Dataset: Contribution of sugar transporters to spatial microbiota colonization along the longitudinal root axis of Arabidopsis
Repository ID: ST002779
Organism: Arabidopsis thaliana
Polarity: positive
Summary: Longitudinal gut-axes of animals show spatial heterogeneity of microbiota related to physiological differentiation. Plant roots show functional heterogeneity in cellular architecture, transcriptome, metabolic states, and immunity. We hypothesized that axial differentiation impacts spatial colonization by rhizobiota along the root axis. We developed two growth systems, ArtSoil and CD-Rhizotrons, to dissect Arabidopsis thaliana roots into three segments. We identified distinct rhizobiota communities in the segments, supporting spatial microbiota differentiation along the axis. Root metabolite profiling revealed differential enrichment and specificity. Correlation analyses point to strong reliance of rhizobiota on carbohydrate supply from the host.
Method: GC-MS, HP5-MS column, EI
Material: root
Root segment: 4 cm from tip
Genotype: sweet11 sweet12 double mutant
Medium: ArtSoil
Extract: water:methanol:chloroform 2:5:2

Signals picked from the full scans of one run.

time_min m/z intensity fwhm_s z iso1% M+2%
7.03 95.0 1.5e3 2 - - -
7.04 169.0 2.8e3 2 - - -
7.04 162.0 1.7e3 1 - - -
7.04 225.0 4.5e3 2 - - -
7.04 221.0 2.9e3 1 1 27 -
7.04 205.0 2.4e3 2 - - -
7.04 332.0 1.3e3 1 1 19 -
7.07 150.0 6.7e3 1 - - -
7.07 121.9 2.4e3 1 - - -
7.07 151.1 2.1e3 2 - - -
7.07 92.0 1.6e3 2 - - -
7.09 158.0 1.4e3 1 - - -
7.13 158.0 1.0e4 2 - - -
7.13 99.0 7.8e3 2 - - -
7.13 85.0 7.1e3 2 - - -
7.13 189.1 6.3e3 1 - - -
7.13 114.0 6.2e3 2 - - -
7.13 151.0 5.7e3 2 - - -
7.13 113.0 5.7e3 2 - - -
7.13 129.0 3.9e3 2 - - -
7.13 106.0 3.3e3 2 - - -
7.13 84.0 3.1e3 2 - - -
7.13 137.0 2.0e3 1 - - -
7.13 128.0 1.6e3 2 - - -
7.13 143.0 4.6e3 2 - - -
7.13 66.9 3.5e3 1 - - -
7.14 177.0 4.7e3 2 1 20 18
7.14 219.1 4.2e3 1 - - -
7.15 154.0 1.7e3 2 - - -
7.15 111.1 4.1e3 2 - - -
7.15 248.9 1.5e3 1 - - -
7.15 323.0 1.4e3 1 - - -
7.16 81.0 5.6e3 1 - - -
7.16 339.0 1.9e3 1 1 36 -
7.16 250.9 1.7e3 1 - - -
7.16 157.0 4.0e3 2 - - -
7.16 231.0 1.4e3 1 1 25 -
7.17 113.1 8.1e3 2 - - -
7.17 112.0 2.7e3 2 - - -
7.17 98.0 3.2e3 2 - - -
7.21 101.0 5.8e3 1 - - -
7.21 129.0 4.2e3 1 - - -
7.21 116.0 2.9e3 2 - - -
7.21 173.0 2.5e3 1 - - -
7.21 160.0 2.4e3 1 - - -
7.21 111.0 2.8e3 2 - - -
7.27 128.0 1.5e3 2 - - -
7.27 188.1 4.6e3 2 1 23 16
7.27 170.1 3.3e3 1 - - -
7.27 171.0 2.0e3 2 1 21 -
7.27 129.0 2.0e3 2 - - -
7.27 85.0 1.9e3 4 - - -
7.27 146.1 5.0e3 2 - - -
7.27 165.0 2.4e3 2 - - -
7.28 355.1 6.7e3 2 - - -
7.28 267.0 5.8e3 2 1 27 19
7.28 152.0 4.1e3 2 1 18 13
7.28 356.0 2.8e3 1 - - -
7.28 357.0 1.9e3 1 1 28 -
7.29 166.9 1.5e3 2 - - -
7.35 116.0 1.3e3 2 - - -
7.37 201.1 1.8e3 2 - - -
7.39 129.0 2.8e3 2 - - -
7.39 95.0 1.5e3 2 - - -
7.39 117.0 8.3e3 2 - - -
7.39 132.0 3.7e3 2 - - -
7.39 145.0 1.6e3 2 - - -
7.41 128.0 1.0e4 1 - - -
7.42 267.0 4.3e3 2 1 27 16
7.42 355.1 3.8e3 2 - - -
7.42 356.0 1.8e3 1 - - -
7.43 179.0 2.5e3 2 - - -
7.44 188.1 6.3e3 1 1 21 11
7.44 114.0 3.0e3 1 - - -
7.44 159.0 1.6e3 2 - - -
7.44 216.1 6.6e3 1 1 21 12
7.45 102.0 1.7e3 2 - - -
7.46 242.0 1.4e3 1 - - -
7.46 106.0 5.3e3 2 - - -
7.46 165.0 9.6e3 2 1 15 9
7.46 195.1 3.8e3 2 1 20 8
7.46 178.0 2.6e3 1 - - -
7.46 82.5 2.5e3 2 - - -
7.46 129.0 2.2e3 2 - - -
7.46 150.0 1.7e3 2 - - -
7.46 104.0 1.6e3 2 - - -
7.51 89.0 2.9e3 2 - - -
7.51 103.0 4.8e3 3 - - -
7.51 172.0 1.7e3 2 - - -
7.51 136.0 1.6e3 3 - - -
7.52 189.0 2.9e3 2 - - -
7.52 285.0 2.4e3 1 1 9 -
7.52 251.0 4.4e3 1 1 23 22
7.52 188.1 3.4e3 2 - - -
7.52 205.0 3.2e3 1 1 17 -
7.52 170.0 2.0e3 2 - - -
7.52 176.9 1.4e3 2 - - -
7.52 192.0 1.3e3 2 - - -
7.52 249.0 1.0e4 1 1 27 -
7.52 191.0 5.3e3 2 - - -
7.52 192.9 3.2e3 1 1 23 -
7.52 353.0 2.1e3 2 1 38 -
7.52 187.1 5.6e3 2 - - -
7.52 234.9 1.3e3 1 1 28 25
7.54 355.0 2.4e3 2 - - -
7.54 117.0 3.8e3 4 - - -
7.55 109.0 1.9e3 2 - - -
7.55 83.0 1.5e3 2 - - -
7.55 97.0 3.7e3 2 - - -
7.55 68.1 2.8e3 2 - - -
7.55 82.0 1.8e3 2 - - -
7.55 124.0 1.8e3 2 - - -
7.55 99.0 1.7e3 1 - - -
7.55 81.0 1.6e3 2 - - -
7.56 98.0 3.1e3 2 - - -
7.56 118.9 1.8e3 2 - - -
7.56 163.0 8.9e3 1 1 16 21
7.56 133.0 8.3e3 2 - - -
7.56 211.0 6.5e3 1 1 17 7
7.56 256.1 5.3e3 1 1 22 13
7.56 135.0 4.4e3 2 - - -
7.56 195.0 3.4e3 1 1 19 14
7.56 119.0 2.1e3 1 - - -
7.56 112.9 1.4e3 2 - - -
7.56 136.9 1.8e3 2 - - -
7.58 168.0 1.5e3 2 - - -
7.59 166.0 2.1e3 2 - - -
7.60 151.0 3.4e3 1 1 19 -
7.60 146.0 1.6e3 2 - - -
7.61 98.0 1.4e3 2 - - -
7.64 241.0 1.4e3 2 - - -
7.67 266.9 2.0e3 2 - - -
7.67 86.0 9.1e3 2 - - -
7.67 104.0 6.7e3 2 - - -
7.67 218.0 4.5e3 1 - - -
7.67 117.0 4.2e3 2 - - -
7.67 80.8 2.4e3 2 - - -
7.67 150.0 1.7e3 3 - - -
7.67 355.0 1.7e3 1 1 40 28
7.67 188.0 1.6e3 2 - - -
7.68 146.1 1.0e4 2 - - -
7.68 191.1 1.0e4 2 1 20 13
7.68 72.1 9.2e3 2 - - -
7.68 119.0 9.0e3 1 1 17 10
7.68 100.0 5.9e3 2 - - -
7.68 101.0 4.6e3 2 - - -
7.68 171.0 4.5e3 2 - - -
7.68 99.0 4.5e3 2 - - -
7.68 116.0 4.2e3 2 - - -
7.68 162.0 3.5e3 1 - - -
7.68 105.0 3.4e3 2 - - -
7.68 88.0 3.0e3 2 - - -
7.68 61.0 2.6e3 2 - - -
7.68 115.0 2.1e3 2 - - -
7.68 87.0 2.1e3 3 - - -
7.68 172.1 2.0e3 2 - - -
7.68 204.0 2.0e3 1 - - -
7.68 189.0 2.0e3 1 - - -
7.68 84.0 1.6e3 2 - - -
7.68 173.0 1.5e3 2 - - -
7.68 219.0 1.3e3 1 - - -
7.68 190.0 1.4e3 2 - - -
7.69 253.0 7.9e3 1 1 19 12
7.69 225.0 3.3e3 1 1 23 -
7.69 180.8 1.3e3 1 - - -
7.69 236.9 2.6e3 2 1 20 -
7.69 227.0 2.3e3 1 1 25 12
7.71 188.0 2.2e3 2 - - -
7.72 216.0 2.6e3 2 - - -
7.72 172.0 1.5e3 1 - - -
7.73 71.1 5.6e3 2 - - -
7.73 85.1 4.2e3 1 - - -
7.73 128.0 2.1e3 2 - - -
7.73 98.0 1.5e3 2 - - -
7.73 170.1 1.4e3 1 - - -
7.73 99.0 1.4e3 1 - - -
7.74 126.0 1.0e4 3 - - -
7.74 140.0 2.5e3 2 - - -
7.74 139.0 6.3e3 2 - - -
7.74 113.0 1.7e3 2 - - -
7.75 96.9 1.9e3 4 - - -
7.77 89.0 2.5e3 2 - - -
7.78 146.1 1.7e3 1 - - -
7.80 70.0 3.2e3 3 - - -
7.81 112.0 8.5e3 2 1 14 -
7.81 151.9 1.3e3 2 - - -
7.81 181.0 6.7e3 2 1 12 -
7.82 82.0 2.6e3 3 - - -
7.82 83.0 2.1e3 2 - - -
7.82 169.0 2.0e3 1 1 18 -
7.82 81.0 2.0e3 2 - - -
7.82 95.0 1.4e3 2 - - -
7.82 99.0 1.3e3 2 - - -
7.83 109.0 1.3e3 3 - - -
7.83 71.0 2.1e3 3 - - -
7.83 67.0 2.0e3 3 - - -
7.83 68.0 1.6e3 2 - - -
7.86 216.1 1.5e3 2 - - -
7.86 89.0 2.2e3 2 - - -
7.91 214.0 1.3e3 2 - - -
